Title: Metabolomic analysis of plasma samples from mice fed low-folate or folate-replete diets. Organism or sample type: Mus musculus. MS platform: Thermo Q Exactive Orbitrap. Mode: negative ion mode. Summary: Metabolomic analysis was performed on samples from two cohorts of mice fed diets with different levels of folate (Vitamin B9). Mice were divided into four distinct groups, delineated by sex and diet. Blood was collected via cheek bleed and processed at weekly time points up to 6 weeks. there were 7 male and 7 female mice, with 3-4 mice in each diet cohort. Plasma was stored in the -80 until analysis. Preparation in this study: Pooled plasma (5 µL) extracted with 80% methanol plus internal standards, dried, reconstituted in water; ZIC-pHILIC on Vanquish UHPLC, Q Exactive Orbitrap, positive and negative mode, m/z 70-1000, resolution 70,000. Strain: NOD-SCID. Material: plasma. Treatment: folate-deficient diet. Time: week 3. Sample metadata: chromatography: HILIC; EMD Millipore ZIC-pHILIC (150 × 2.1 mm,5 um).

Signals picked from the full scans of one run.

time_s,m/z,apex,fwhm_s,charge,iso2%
320,91.040,8.1e5,14,1,-
321,166.055,3.4e6,8,-,-
321,103.040,2.1e6,21,-,-
321,172.958,1.1e6,18,-,-
322,154.948,6.0e5,44,-,-
324,135.032,1.2e6,18,1,-
328,89.025,2.1e6,6,-,-
328,137.105,5.2e5,5,-,-
332,89.025,1.2e7,4,1,-
334,166.055,3.7e6,17,-,-
334,170.997,5.8e5,91,-,-
335,139.007,5.8e5,89,-,-
335,292.141,5.4e5,27,1,-
340,94.981,4.1e6,19,-,-
341,89.025,2.2e8,12,-,-
341,271.975,6.4e5,17,1,-
341,366.964,5.3e5,17,1,-
342,130.088,3.2e7,17,1,1
342,348.954,8.0e5,14,1,-
343,137.105,5.7e6,13,-,-
343,270.976,5.6e6,19,-,-
343,166.055,3.8e6,17,-,-
343,89.021,1.6e6,14,-,-
344,89.020,6.6e5,10,-,-
346,269.979,1.5e6,19,-,-
346,89.046,9.5e5,7,-,-
346,287.990,6.9e5,17,-,-
347,288.986,2.3e6,17,-,-
347,192.998,8.6e5,21,-,-
347,89.034,6.4e5,13,-,-
348,187.042,1.0e8,17,1,1
348,186.046,2.5e7,17,1,28
348,115.021,1.3e6,17,-,-
349,89.025,3.4e8,8,1,1
349,87.009,9.3e5,20,-,-
351,89.047,1.1e6,8,-,-
354,221.013,2.2e6,19,-,-
354,201.058,7.1e5,13,-,-
355,89.025,2.5e8,6,1,-
355,103.040,2.4e6,9,1,-
358,94.981,4.0e6,33,-,-
359,166.055,3.7e6,46,-,-
366,152.003,6.0e5,15,-,-
369,137.105,5.0e6,15,-,-
369,131.091,1.4e6,15,1,-
369,123.902,5.1e5,61,-,-
371,135.032,1.4e6,16,1,-
372,267.074,7.4e6,18,1,1
375,148.044,1.8e6,5,-,-
376,196.073,1.6e6,16,-,-
377,129.039,6.8e5,6,-,-
377,111.020,5.8e5,5,-,-
379,119.035,6.1e5,14,1,-
381,302.001,1.4e6,20,-,-
382,154.058,1.8e6,7,-,-
383,111.020,9.4e5,6,1,-
383,134.049,7.1e5,12,-,-
384,128.036,2.0e7,16,1,1
384,148.044,4.4e6,12,1,4
384,155.010,9.9e5,14,1,-
384,354.108,7.3e5,14,1,-
385,203.083,4.3e7,15,1,-
385,377.049,3.6e6,18,1,6
385,429.155,2.2e6,15,1,-
385,116.051,1.3e6,15,1,-
385,414.171,1.1e6,20,1,4
385,407.173,7.3e5,12,1,-
385,139.052,7.1e5,15,1,-
385,170.997,6.8e5,136,-,-
390,225.065,1.1e6,27,-,-
390,310.097,5.9e5,16,-,-
390,91.022,5.6e5,53,-,-
396,232.925,5.3e5,26,-,-
398,172.958,1.4e6,14,-,-
398,139.007,6.2e5,98,-,-
399,187.073,1.5e6,14,1,-
405,166.055,3.3e6,7,-,-
406,303.120,6.4e5,19,1,-
408,164.065,1.8e6,7,-,-
409,119.035,1.7e6,7,-,-
410,94.981,4.0e6,21,-,-
410,327.131,2.4e6,13,1,3
410,223.028,7.4e5,22,-,-
410,125.995,7.3e5,13,-,-
411,124.992,3.5e7,13,1,5
411,163.062,2.8e7,14,-,-
411,146.046,1.2e6,15,1,-
411,185.044,6.2e5,15,1,-
413,137.036,5.0e6,14,1,1
413,93.046,6.1e5,14,1,-
415,189.041,1.4e6,14,1,-
417,243.063,7.9e6,14,1,1
417,153.031,7.9e5,15,1,-
418,146.083,5.4e5,8,1,-
423,172.958,2.8e6,11,-,-
423,154.948,1.4e6,11,-,-
424,232.925,5.2e5,19,-,-
426,151.026,3.5e6,4,-,-
428,166.055,3.6e6,103,-,-
429,89.025,2.5e6,26,-,-
430,259.130,1.2e6,19,1,-
431,123.902,5.5e5,11,-,-
433,116.072,2.1e7,14,1,-
433,122.086,1.6e6,13,-,-
435,151.027,1.8e7,14,1,-
440,91.022,5.6e5,18,-,-
444,173.057,6.0e5,14,1,5
446,152.996,4.0e6,8,1,1
450,114.056,8.4e6,12,1,-
450,94.981,4.1e6,21,-,-
450,120.070,1.8e6,12,-,-
457,187.109,6.4e5,13,1,-
459,123.902,6.0e5,24,-,-
462,354.033,3.2e6,15,1,6
462,383.124,2.4e6,13,1,3
462,202.049,1.1e6,19,1,-
462,391.155,9.2e5,14,1,-
463,180.067,2.1e7,14,1,1
463,190.094,5.7e6,13,-,-
463,393.151,1.2e6,13,1,-
463,364.060,8.2e5,14,1,6
463,168.078,6.2e5,15,1,-
463,179.057,5.6e5,38,-,-
464,123.902,6.4e5,28,-,-
465,91.022,5.2e5,44,-,-
466,105.019,7.7e5,14,-,-
466,149.046,6.3e5,19,1,-
466,76.970,5.1e5,165,-,-
468,212.024,5.5e5,13,1,4
472,172.958,1.3e6,13,-,-
475,89.025,1.9e6,10,-,-
476,219.052,9.1e5,12,1,-
479,172.958,1.2e6,6,-,-
482,277.087,1.2e6,11,1,4
484,361.008,1.2e6,15,1,6
485,367.106,2.1e6,11,1,-
485,366.110,5.1e5,11,-,-
487,283.030,6.9e5,15,1,4
490,172.958,1.6e6,13,-,-
491,173.094,7.8e5,13,1,-
495,135.030,5.3e6,17,-,-
495,164.039,1.1e6,9,-,-
500,245.115,5.8e5,11,1,-
501,335.050,1.2e7,9,1,1
501,189.003,7.4e5,11,-,-
501,357.032,5.8e5,7,1,-
502,167.021,3.2e7,12,1,1
502,166.014,6.3e5,9,-,-
503,78.919,5.8e5,5,-,-
506,245.044,1.6e6,11,1,-
506,181.072,5.8e5,12,1,-
506,303.059,5.6e5,7,1,-
507,132.868,1.1e6,4,-,-
507,165.041,8.7e5,12,-,-
507,239.004,7.0e5,16,-,-
507,123.902,6.8e5,19,-,-
507,325.096,6.7e5,8,1,-
508,323.080,1.0e6,12,1,-
508,178.816,7.5e5,11,-,-
509,135.030,1.6e7,9,1,1
509,279.053,2.5e6,7,1,2
509,278.057,6.5e5,7,-,-
510,169.834,1.1e6,12,-,-
510,214.784,5.8e5,9,-,-
511,132.868,2.7e6,6,-,-
511,167.837,8.5e5,12,-,-
513,80.917,1.7e6,13,-,-
513,254.883,7.2e5,11,-,-
513,252.885,6.9e5,11,-,-
513,171.832,5.2e5,12,-,-
514,134.866,2.9e6,13,-,-
514,157.037,2.5e6,14,1,-
514,226.997,1.7e6,11,1,36
514,78.919,1.5e6,12,-,-
514,170.834,1.3e6,13,-,-
514,168.837,8.9e5,13,-,-
514,136.863,7.9e5,35,-,-
514,172.831,7.4e5,12,-,-
515,167.021,7.5e6,7,-,-
515,650.142,7.8e5,19,1,34
516,208.935,3.6e6,9,-,-
516,210.932,1.6e6,9,-,-
516,260.981,9.1e5,8,1,-
516,258.983,8.9e5,7,-,-
517,286.912,1.3e6,14,-,-
517,312.909,7.3e5,9,1,46
517,330.920,6.8e5,9,1,40
517,258.921,5.6e5,9,-,-
518,92.928,1.4e6,7,-,-
518,232.925,1.3e6,14,-,-
520,89.025,2.7e6,42,-,-
520,361.008,2.1e6,13,1,5
520,288.909,5.8e5,14,-,-
520,360.012,5.6e5,12,-,-
522,94.925,1.0e6,16,-,-
523,319.007,7.3e6,10,1,36
523,283.030,4.7e6,10,1,3
523,318.011,1.8e6,9,-,-
523,246.058,1.6e6,17,1,34
523,92.928,1.6e6,9,-,-
